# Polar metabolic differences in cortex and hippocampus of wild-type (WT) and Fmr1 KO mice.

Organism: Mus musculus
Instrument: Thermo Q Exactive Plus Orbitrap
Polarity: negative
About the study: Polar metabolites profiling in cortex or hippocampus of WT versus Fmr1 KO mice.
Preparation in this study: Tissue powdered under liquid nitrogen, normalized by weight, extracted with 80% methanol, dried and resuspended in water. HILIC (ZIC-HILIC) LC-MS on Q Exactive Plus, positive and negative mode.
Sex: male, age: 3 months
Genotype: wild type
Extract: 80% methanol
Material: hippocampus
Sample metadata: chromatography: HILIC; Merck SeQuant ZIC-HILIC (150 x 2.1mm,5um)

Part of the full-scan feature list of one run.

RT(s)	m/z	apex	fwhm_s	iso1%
290	305.037	8.1e4	25	-
290	481.194	7.5e4	34	-
290	434.088	5.9e4	19	-
290	79.956	5.8e4	9	-
290	93.016	4.3e4	186	-
290	153.091	4.2e4	68	-
290	178.025	3.9e4	7	-
290	151.050	3.2e4	20	-
292	112.022	3.3e5	14	-
292	123.901	3.9e4	35	-
292	341.039	3.5e4	25	-
292	274.112	3.4e4	20	-
293	121.039	3.2e5	10	7
293	110.023	1.0e5	27	-
293	163.039	9.4e4	22	-
293	190.071	7.4e4	26	-
293	179.016	6.1e4	10	-
293	266.048	4.1e4	20	-
293	443.075	3.8e4	22	-
293	99.007	3.6e4	42	-
293	173.008	3.5e4	27	-
293	119.049	3.3e4	13	-
293	430.123	3.2e4	13	-
293	327.085	4.4e4	38	-
295	494.121	2.0e5	19	-
295	509.114	1.7e5	16	19
295	156.066	1.3e5	33	-
295	148.050	1.2e5	13	-
295	200.056	8.5e4	23	-
295	112.016	7.0e4	17	-
295	106.980	7.0e4	26	-
295	133.051	6.9e4	10	-
295	531.097	6.6e4	14	21
295	178.008	6.3e4	19	-
295	167.016	5.6e4	9	-
295	169.061	5.2e4	29	-
295	94.028	4.2e4	33	-
295	432.107	3.6e4	24	-
295	433.074	3.2e4	20	-
295	454.150	9.2e4	22	19
295	433.106	8.3e4	16	25
295	591.106	3.5e4	21	30
296	265.044	3.3e5	25	-
296	82.953	1.8e5	17	-
296	327.024	7.4e4	17	-
296	84.950	6.5e4	17	-
296	569.254	6.5e4	26	33
296	113.023	5.5e4	36	-
296	525.088	4.2e4	16	19
296	175.011	3.9e4	40	-
297	115.075	3.2e5	94	-
297	90.026	2.8e5	6	-
297	129.091	2.6e5	63	-
297	196.028	2.4e5	22	-
297	135.044	1.4e5	22	-
297	111.008	4.1e4	20	-
299	121.028	3.1e5	23	-
299	422.088	1.7e5	17	15
299	180.033	1.1e5	55	-
299	425.014	8.2e4	33	16
299	179.016	6.7e4	6	-
299	509.217	3.1e4	26	-
300	150.022	7.7e4	20	-
300	152.034	4.7e4	26	-
300	161.008	4.4e4	43	-
300	213.142	3.3e4	20	-
302	279.068	1.2e5	10	10
302	245.078	6.4e4	19	-
302	199.999	5.5e4	17	-
302	401.083	1.7e5	14	-
302	423.065	5.5e4	13	15
302	413.168	3.8e4	33	-
303	178.025	7.5e4	17	-
303	178.010	7.4e4	12	-
303	89.013	4.0e4	9	-
303	340.083	3.2e5	13	-
303	364.107	9.4e4	4	-
303	229.052	6.3e4	13	-
305	201.057	1.2e5	16	-
305	333.094	5.1e4	14	-
306	187.048	2.0e5	7	-
306	187.032	6.2e4	6	-
306	380.104	4.9e4	14	10
306	113.060	3.3e4	17	-
308	328.045	1.6e5	27	-
308	71.012	1.1e5	14	-
308	437.068	1.1e5	16	16
309	121.039	3.3e5	13	-
309	379.101	3.2e5	14	-
309	103.039	2.6e5	49	-
309	130.040	2.0e5	6	-
309	120.055	1.9e5	7	-
309	145.051	1.9e5	6	-
309	131.035	1.8e5	6	-
309	171.067	1.4e5	7	-
309	186.078	1.0e5	6	-
309	404.131	9.2e4	24	-
309	122.035	8.3e4	7	-
309	135.025	5.5e4	6	-
309	228.089	5.2e4	3	-
309	220.178	4.0e4	26	-
309	117.035	3.1e4	13	-
309	243.100	3.1e4	4	-
310	89.014	2.2e5	7	-
310	89.050	1.8e5	9	-
310	235.170	5.2e4	72	-
310	200.061	3.4e4	11	-
312	123.044	1.4e5	151	-
312	96.968	6.0e4	45	-
312	331.008	4.7e4	14	7
312	223.028	4.5e4	13	-
312	436.071	3.1e4	17	-
313	143.107	3.1e5	42	-
313	172.986	9.7e4	20	-
313	197.005	8.5e4	24	-
313	337.016	8.0e4	13	6
313	281.126	6.2e4	10	-
313	159.102	4.1e4	104	-
313	289.038	4.1e4	31	-
313	199.072	4.1e4	24	-
313	161.064	3.7e4	19	-
315	91.039	2.9e5	21	-
315	91.029	2.0e5	7	-
315	315.034	1.5e5	15	13
315	136.027	1.4e5	23	-
315	163.061	1.4e5	7	-
315	121.051	1.4e5	7	-
315	136.050	1.3e5	4	-
315	350.109	1.2e5	32	-
315	82.040	1.0e5	7	-
315	309.026	9.6e4	13	-
315	226.083	5.4e4	21	-
315	151.050	4.1e4	14	-
315	451.072	3.6e4	11	-
315	229.083	3.5e4	4	-
315	100.039	3.4e4	6	-
315	346.119	7.0e4	19	-
316	145.051	3.1e5	6	-
316	71.012	2.6e5	24	-
316	148.051	2.2e5	6	-
316	157.051	1.6e5	6	-
316	118.040	1.3e5	6	-
316	124.050	1.2e5	6	-
316	81.044	1.1e5	6	-
316	147.067	8.4e4	6	-
316	203.103	8.3e4	23	-
316	343.069	3.7e4	4	-
316	324.075	3.3e4	21	-
316	227.104	3.2e4	4	-
318	258.079	8.4e4	21	-
318	165.018	4.6e4	177	-
318	162.957	3.5e4	72	-
319	329.037	6.7e4	10	-
319	289.986	6.7e4	20	32
319	348.953	5.5e4	19	-
319	258.921	4.1e4	17	-
319	366.963	3.8e4	19	-
319	157.126	3.5e4	6	-
320	222.016	3.5e4	4	-
322	89.032	3.4e5	7	-
322	115.020	3.1e5	21	-
322	172.957	1.6e5	29	-
322	223.039	1.2e5	22	14
322	271.975	1.1e5	22	-
322	217.035	1.1e5	21	-
322	272.972	9.5e4	18	-
322	154.946	8.8e4	27	-
322	162.022	3.8e4	20	-
322	441.068	3.1e4	11	14
322	269.979	2.7e5	21	-
323	169.097	1.6e5	232	-
323	157.051	1.1e5	4	-
323	342.567	9.4e4	17	-
323	124.050	9.0e4	4	-
323	114.023	8.5e4	23	-
323	916.974	6.1e4	10	-
323	290.983	6.1e4	4	-
323	133.030	5.3e4	24	-
323	97.149	5.2e4	13	-
323	925.718	4.7e4	16	-
323	360.072	4.3e4	34	-
323	72.992	4.1e4	24	-
323	161.045	4.0e4	6	-
323	92.031	3.9e4	7	-
323	233.191	3.9e4	9	-
323	260.082	3.8e4	14	-
323	198.954	3.3e4	23	-
323	111.007	3.2e4	7	-
325	686.142	1.7e5	48	27
325	287.990	1.5e5	20	-
325	425.094	1.4e5	10	19
325	192.001	9.9e4	24	-
325	291.089	5.0e4	13	-
325	226.968	4.8e4	13	-
325	387.077	3.9e4	14	9
325	317.285	3.9e4	69	-
326	172.061	7.1e4	30	-
326	267.110	3.7e4	24	-
326	272.979	3.2e4	20	-
327	188.048	1.1e5	19	-
